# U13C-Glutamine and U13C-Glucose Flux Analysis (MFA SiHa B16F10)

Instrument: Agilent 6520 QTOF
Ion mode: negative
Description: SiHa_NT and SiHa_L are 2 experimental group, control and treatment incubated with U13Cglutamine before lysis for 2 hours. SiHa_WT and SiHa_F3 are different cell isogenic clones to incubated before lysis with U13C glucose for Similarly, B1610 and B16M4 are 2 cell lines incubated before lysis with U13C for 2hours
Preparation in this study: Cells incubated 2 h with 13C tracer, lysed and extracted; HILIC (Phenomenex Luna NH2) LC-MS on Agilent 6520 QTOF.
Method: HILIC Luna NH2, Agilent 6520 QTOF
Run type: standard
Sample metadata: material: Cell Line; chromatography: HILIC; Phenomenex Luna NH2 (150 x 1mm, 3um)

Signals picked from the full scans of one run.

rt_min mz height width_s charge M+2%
27.13 693.377 8.2e2 24 - -
27.13 600.323 8.0e2 8 - -
27.13 817.432 7.6e2 25 - -
27.13 611.336 7.5e2 13 - -
27.14 785.411 8.6e2 12 - -
27.14 521.311 8.6e2 18 - -
27.14 631.334 8.5e2 24 - -
27.14 729.399 7.7e2 6 - -
27.14 599.348 7.3e2 8 - -
27.16 423.273 1.6e3 53 - -
27.16 261.128 1.3e3 113 - -
27.16 417.267 1.2e3 49 - -
27.16 491.298 1.2e3 41 - -
27.16 548.297 1.0e3 24 - -
27.16 509.308 1.0e3 30 - -
27.16 574.314 9.5e2 21 - -
27.16 646.351 8.9e2 34 - -
27.16 631.343 8.1e2 18 - -
27.16 636.364 7.8e2 8 - -
27.16 525.313 7.5e2 22 - -
27.16 705.369 7.4e2 22 - -
27.18 609.353 1.7e3 36 - -
27.18 434.288 1.6e3 23 - -
27.18 463.279 1.5e3 27 - -
27.18 349.073 1.5e3 9 - -
27.18 460.302 1.3e3 34 - -
27.18 495.299 1.2e3 24 - -
27.18 313.236 1.2e3 18 - -
27.18 446.272 1.0e3 18 - -
27.18 793.404 1.0e3 36 - -
27.18 709.368 9.7e2 24 - -
27.18 277.123 8.8e2 27 - -
27.18 875.447 8.8e2 34 - -
27.18 757.401 8.5e2 24 - -
27.18 583.334 8.1e2 9 - -
27.18 409.200 7.8e2 24 - -
27.18 702.385 7.5e2 25 - -
27.19 617.354 1.7e3 48 - -
27.19 673.374 1.5e3 26 1 -
27.19 591.338 1.4e3 44 - -
27.19 263.108 8.8e2 13 - -
27.19 610.344 8.5e2 27 - -
27.19 676.371 8.0e2 14 - -
27.19 497.287 7.6e2 10 - -
27.21 448.270 1.7e3 37 - -
27.21 349.025 1.6e3 9 - -
27.21 177.041 1.5e3 18 - -
27.21 235.113 1.3e3 22 - -
27.21 318.149 1.3e3 91 - -
27.21 210.926 1.3e3 9 - -
27.21 427.002 1.2e3 21 - -
27.21 597.352 1.1e3 10 - -
27.21 553.339 9.5e2 13 - -
27.21 143.108 8.5e2 47 - -
27.21 775.419 8.5e2 18 - -
27.21 656.354 8.3e2 12 - -
27.21 121.038 8.1e2 10 - -
27.23 330.992 1.8e3 25 - -
27.23 217.102 1.1e3 30 - -
27.23 168.963 9.3e2 15 - -
27.23 686.379 9.1e2 20 - -
27.23 430.250 8.8e2 75 - -
27.23 634.362 8.7e2 7 - -
27.23 624.352 7.7e2 7 - -
27.24 199.171 1.8e3 21 - -
27.24 380.974 1.6e3 22 - -
27.24 291.097 1.5e3 11 - -
27.24 493.315 1.4e3 35 - -
27.24 408.989 1.3e3 20 - -
27.24 465.278 1.3e3 16 - -
27.24 195.027 1.3e3 18 - -
27.24 735.370 1.1e3 19 - -
27.24 618.353 1.1e3 7 - -
27.24 511.302 1.1e3 18 - -
27.24 703.384 1.0e3 22 - -
27.24 327.032 1.0e3 8 - -
27.24 527.320 9.7e2 21 - -
27.24 761.398 8.1e2 17 - -
27.24 729.390 7.5e2 9 - -
27.26 233.043 1.2e3 9 - -
27.26 446.280 1.2e3 11 - -
27.26 363.204 1.1e3 45 - -
27.26 548.303 9.4e2 14 - -
27.26 202.053 8.9e2 17 - -
27.26 263.105 7.9e2 30 - -
27.28 404.232 1.6e3 84 - -
27.28 608.369 1.2e3 12 - -
27.28 641.352 9.9e2 38 - -
27.28 633.361 9.7e2 18 - -
27.28 657.348 9.6e2 6 - -
27.28 444.969 9.5e2 11 - -
27.28 196.994 9.4e2 6 - -
27.28 269.212 9.4e2 13 - -
27.28 278.150 9.1e2 41 - -
27.28 391.249 8.4e2 7 - -
27.28 626.338 8.0e2 5 - -
27.29 430.973 1.5e3 18 - -
27.29 465.286 1.4e3 6 - -
27.29 495.288 1.1e3 9 - -
27.29 444.974 1.0e3 24 - -
27.29 791.411 1.0e3 31 - -
27.29 544.964 9.5e2 16 - -
27.29 209.071 8.2e2 5 - -
27.29 600.314 7.4e2 10 - -
27.31 414.871 1.3e3 5 - -
27.31 489.294 1.3e3 26 - -
27.31 494.971 1.2e3 5 - -
27.31 757.417 1.0e3 38 - -
27.31 469.286 9.2e2 27 - -
27.31 439.276 9.0e2 6 - -
27.31 610.352 8.4e2 25 - -
27.31 593.343 8.2e2 14 - -
27.31 651.368 7.5e2 9 - -
27.33 434.293 1.8e3 14 - -
27.33 673.365 1.1e3 20 - -
27.33 239.061 1.0e3 23 - -
27.33 490.298 9.1e2 30 - -
27.33 669.379 8.3e2 13 - -
27.33 518.332 7.5e2 17 - -
27.33 306.154 7.4e2 16 - -
27.34 407.261 1.2e3 10 - -
27.34 350.101 1.0e3 6 - -
27.34 457.289 9.7e2 76 - -
27.34 564.332 9.5e2 15 - -
27.34 685.373 7.6e2 10 - -
27.36 347.210 1.4e3 35 - -
27.36 623.363 9.1e2 15 - -
27.36 647.354 7.8e2 9 - -
27.36 485.292 7.7e2 6 - -
27.38 595.065 9.7e2 20 - -
27.38 254.909 8.7e2 9 - -
27.38 420.242 8.6e2 39 - -
27.39 339.183 1.2e3 23 - -
27.39 608.379 9.3e2 15 - -
27.39 192.908 7.9e2 14 - -
27.41 304.170 1.8e3 41 - -
27.41 193.056 1.3e3 59 - -
27.41 297.150 1.3e3 27 - -
27.41 295.159 1.3e3 15 - -
27.41 418.252 1.2e3 22 - -
27.41 483.303 1.1e3 14 - -
27.41 288.091 8.0e2 7 - -
27.44 297.153 1.6e3 15 - -
27.44 235.111 1.4e3 36 - -
27.44 281.247 1.1e3 14 - -
27.44 334.144 9.2e2 16 - -
27.44 689.366 7.4e2 11 - -
27.46 534.812 1.2e3 11 - -
27.46 462.285 1.1e3 8 - -
27.48 749.294 1.3e3 16 1 -
27.48 519.329 1.3e3 28 - -
27.48 347.105 1.2e3 12 - -
27.48 247.049 1.2e3 14 - -
27.48 445.291 1.2e3 15 - -
27.48 408.162 1.0e3 8 - -
27.48 256.236 1.0e3 24 - -
27.49 146.028 1.8e3 280 - -
27.49 311.115 1.2e3 11 - -
27.49 121.032 9.4e2 18 - -
27.49 595.074 7.5e2 7 - -
27.51 192.069 1.7e3 159 - -
27.51 312.985 1.5e3 36 - -
27.51 445.281 1.1e3 16 - -
27.51 257.926 9.8e2 15 - -
27.53 434.290 1.6e3 28 - -
27.53 407.270 1.3e3 10 - -
27.53 347.207 1.2e3 6 - -
27.53 414.867 1.2e3 18 - -
27.53 217.101 9.6e2 67 - -
27.53 431.834 8.7e2 44 - -
27.53 593.354 7.5e2 7 - -
27.53 358.880 7.3e2 6 - -
27.54 209.067 8.5e2 35 - -
27.56 272.885 1.8e3 6 - -
27.56 195.034 1.3e3 9 - -
27.56 150.934 1.2e3 260 - -
27.56 505.304 9.0e2 11 - -
27.58 546.117 1.1e3 12 - -
27.58 495.293 9.5e2 6 - -
27.59 264.009 9.1e2 29 - -
27.59 277.124 8.1e2 8 - -
27.61 390.252 1.6e3 17 - -
27.61 196.993 1.2e3 15 - -
27.61 491.304 1.1e3 10 - -
27.63 176.895 1.5e3 25 - -
27.63 257.924 1.1e3 18 - -
27.64 311.119 1.2e3 12 - -
27.64 152.930 1.2e3 39 - -
27.64 291.103 9.3e2 8 - -
27.64 551.343 7.9e2 20 - -
27.66 361.191 1.3e3 67 - -
27.66 347.209 1.1e3 27 - -
27.66 420.247 8.6e2 7 - -
27.68 236.177 1.1e3 8 - -
27.68 349.087 7.3e2 15 - -
27.68 474.293 7.3e2 20 - -
27.69 463.276 1.6e3 12 1 -
27.69 363.203 1.1e3 9 - -
27.69 265.005 8.8e2 31 - -
27.69 345.010 7.5e2 15 - -
27.71 417.273 9.2e2 6 - -
27.71 320.160 8.3e2 37 - -
27.71 440.871 8.2e2 24 - -
27.73 364.889 1.7e3 34 - -
27.73 268.153 1.3e3 40 - -
27.73 223.028 1.0e3 20 - -
27.73 673.370 8.6e2 13 - -
27.74 603.068 1.4e3 30 1 41
27.74 593.131 8.2e2 32 - -
27.74 491.302 8.1e2 9 - -
27.76 272.883 1.7e3 27 - -
27.76 233.044 1.1e3 17 - -
27.76 701.380 9.6e2 6 - -
27.76 428.138 9.5e2 14 - -
27.76 469.163 8.2e2 5 - -
27.76 460.288 8.2e2 12 - -
27.78 546.110 1.0e3 11 - -
27.78 318.886 7.9e2 15 - -
27.79 236.172 9.4e2 16 - -
27.79 569.094 8.3e2 12 1 -
27.79 445.288 7.7e2 15 - -
27.81 304.169 1.4e3 17 - -
27.81 120.037 1.4e3 50 - -
27.81 61.989 9.3e2 23 - -
27.83 463.280 1.0e3 14 - -
27.83 277.122 9.8e2 88 - -
27.83 477.285 8.6e2 17 - -
27.84 134.976 8.2e2 16 - -
27.84 587.106 7.8e2 18 - -
27.84 306.142 7.3e2 8 - -
27.86 293.175 1.3e3 43 - -
27.86 418.251 1.2e3 14 - -
27.86 247.046 1.1e3 23 - -
27.86 450.291 8.8e2 10 - -
27.86 358.878 8.0e2 15 - -
27.86 647.073 7.9e2 21 - -
27.86 476.299 7.8e2 21 - -
27.86 419.086 7.6e2 29 - -
27.88 265.293 1.0e3 24 - -
27.88 228.204 7.8e2 12 - -
27.88 469.286 7.4e2 12 - -
27.88 617.358 7.3e2 17 - -
27.91 236.175 9.5e2 8 - -
27.91 474.286 8.7e2 21 - -
27.93 409.239 1.7e3 11 - -
27.93 291.100 9.1e2 13 - -
27.93 699.389 9.1e2 22 - -
27.96 481.170 1.4e3 20 - -
27.96 997.014 1.1e3 80 - -
27.98 330.990 1.2e3 50 - -
27.99 660.196 9.0e2 19 - -
27.99 366.889 8.8e2 30 - -
27.99 418.248 8.7e2 33 - -
27.99 212.079 7.9e2 39 - -
28.01 459.306 1.5e3 17 - -
28.01 491.296 8.2e2 34 - -
28.03 367.241 1.0e3 11 - -
28.04 195.034 1.6e3 54 - -
28.04 263.105 1.0e3 10 - -
28.04 483.303 8.1e2 9 - -
28.06 265.004 1.5e3 26 - -
28.06 259.921 1.1e3 48 - -
28.06 514.946 1.1e3 141 - -
28.06 196.993 9.7e2 18 - -
28.08 364.889 1.7e3 73 - -
28.08 354.853 1.2e3 11 - -
28.09 205.159 1.5e3 17 - -
28.09 433.137 1.1e3 36 - -
28.09 209.066 8.7e2 11 - -
28.09 533.809 8.3e2 38 - -
28.11 196.904 1.8e3 47 - -
28.11 312.985 1.2e3 38 - -
28.11 257.923 1.1e3 22 - -
28.11 272.887 1.1e3 4 - -
28.11 465.284 8.7e2 12 - -
28.11 440.875 8.3e2 6 - -
28.11 363.204 7.9e2 28 - -
28.13 233.042 1.3e3 7 - -
28.13 435.268 8.8e2 6 - -
28.13 347.211 7.3e2 17 - -
28.14 264.007 1.8e3 46 - -
28.14 463.274 9.4e2 23 - -
28.14 306.074 9.1e2 15 - -
28.14 434.284 9.0e2 10 - -
28.14 176.929 8.5e2 14 - -
28.16 518.848 1.1e3 90 - -
28.16 306.078 8.7e2 23 - -
28.16 483.298 8.1e2 6 - -
28.16 273.008 7.5e2 29 - -
28.18 285.047 1.7e3 112 - -
28.18 448.262 1.0e3 7 - -
28.18 171.138 1.0e3 122 - -
28.18 205.160 1.0e3 20 - -
28.18 380.973 9.0e2 15 - -
28.18 202.054 8.7e2 56 - -
28.18 713.188 8.3e2 31 1 67
28.18 437.971 7.5e2 59 - -
28.19 447.271 1.8e3 18 - -
28.19 265.295 1.0e3 11 - -
28.19 120.036 8.0e2 9 - -
28.21 353.859 1.1e3 23 - -
28.21 413.871 8.6e2 4 - -
28.23 283.263 1.6e3 12 - -
28.23 413.825 1.1e3 50 - -
28.23 334.143 9.8e2 31 - -
28.23 494.961 9.6e2 50 - -
28.23 466.173 8.9e2 14 - -
28.23 134.975 7.9e2 18 - -
28.23 489.286 7.8e2 15 - -
28.24 519.321 8.4e2 25 - -
28.26 475.300 1.3e3 26 - -
28.26 458.830 9.7e2 37 - -
28.28 265.003 1.4e3 27 - -
28.28 455.836 1.1e3 65 - -
28.28 444.972 9.7e2 9 - -
28.28 607.373 9.3e2 12 - -
28.29 233.047 1.1e3 9 - -
28.29 519.111 8.9e2 9 - -
28.29 434.972 8.2e2 48 - -
28.29 661.198 7.7e2 13 - -
28.31 602.237 8.0e2 18 - -
28.33 539.140 1.2e3 22 - -
28.33 272.884 1.1e3 38 - -
28.33 268.152 1.1e3 10 - -
28.33 719.172 9.4e2 28 1 -
28.33 477.839 9.2e2 36 - -
28.34 177.039 1.6e3 69 - -
28.34 293.175 1.3e3 55 - -
28.34 249.031 1.1e3 11 - -
28.34 325.027 1.1e3 22 - -
28.36 354.856 1.0e3 6 - -
28.36 236.175 7.9e2 9 - -
28.36 286.100 7.5e2 25 - -
28.38 541.163 1.2e3 32 - -
28.38 440.871 1.1e3 21 - -
28.38 265.291 9.8e2 9 - -
28.39 432.263 1.5e3 35 - -
28.39 199.171 1.1e3 32 - -
28.41 334.146 1.2e3 28 - -
28.41 366.885 8.7e2 57 - -
28.41 155.059 8.3e2 14 - -
28.41 235.107 8.2e2 9 - -
28.43 410.246 1.3e3 25 - -
28.43 435.268 8.2e2 22 - -
28.44 552.817 1.5e3 154 - -
28.44 494.957 1.1e3 22 - -
28.44 353.855 1.0e3 13 - -
28.44 134.973 9.1e2 40 - -
28.46 268.155 1.2e3 25 - -
28.46 290.057 7.9e2 12 - -
28.46 363.204 7.4e2 6 - -
28.46 380.978 7.3e2 7 - -
28.48 235.111 1.1e3 40 - -
28.48 691.976 8.7e2 102 - -
28.48 354.853 8.4e2 11 - -
28.49 719.181 9.4e2 10 - -
28.49 448.264 9.2e2 57 - -
28.51 265.001 1.1e3 6 - -
28.51 257.923 1.1e3 47 - -
28.51 413.874 9.2e2 16 - -
28.51 737.176 8.2e2 50 - -
28.53 354.855 1.0e3 42 - -
28.53 555.195 8.5e2 14 - -
28.53 155.061 7.9e2 19 - -
28.54 306.075 9.5e2 47 - -
28.54 313.251 9.5e2 26 - -
28.54 539.148 8.6e2 7 - -
28.56 369.241 1.3e3 34 - -
28.56 415.250 9.5e2 58 - -
28.56 554.198 8.3e2 17 - -
28.56 406.239 7.7e2 5 - -
28.58 353.860 9.4e2 13 - -
28.58 477.843 7.6e2 4 - -
28.59 447.274 1.6e3 9 - -
28.61 264.006 1.5e3 67 - -
28.61 312.899 1.1e3 13 - -
28.61 265.291 9.2e2 12 - -
28.61 202.054 8.7e2 61 - -
28.61 254.904 7.8e2 17 - -
28.63 553.194 1.7e3 38 1 -
28.63 440.875 9.2e2 16 - -
28.63 489.288 8.4e2 8 - -
28.64 447.267 1.4e3 19 - -
28.64 589.166 7.5e2 25 - -
28.66 719.196 1.0e3 17 - -
28.66 152.931 9.9e2 36 - -
28.66 459.303 9.9e2 19 - -
28.68 233.045 1.5e3 36 - -
28.68 143.107 1.4e3 70 - -
28.68 261.125 1.2e3 10 - -
28.68 415.874 1.1e3 65 - -
28.68 475.302 1.1e3 6 - -
28.68 380.972 7.6e2 16 - -
28.68 350.109 7.4e2 58 - -
28.69 195.035 1.5e3 21 - -
28.69 594.775 1.4e3 152 - -
28.69 313.253 9.4e2 30 - -
28.69 176.932 8.4e2 7 - -
28.69 411.239 7.9e2 11 - -
28.69 431.835 7.8e2 54 - -
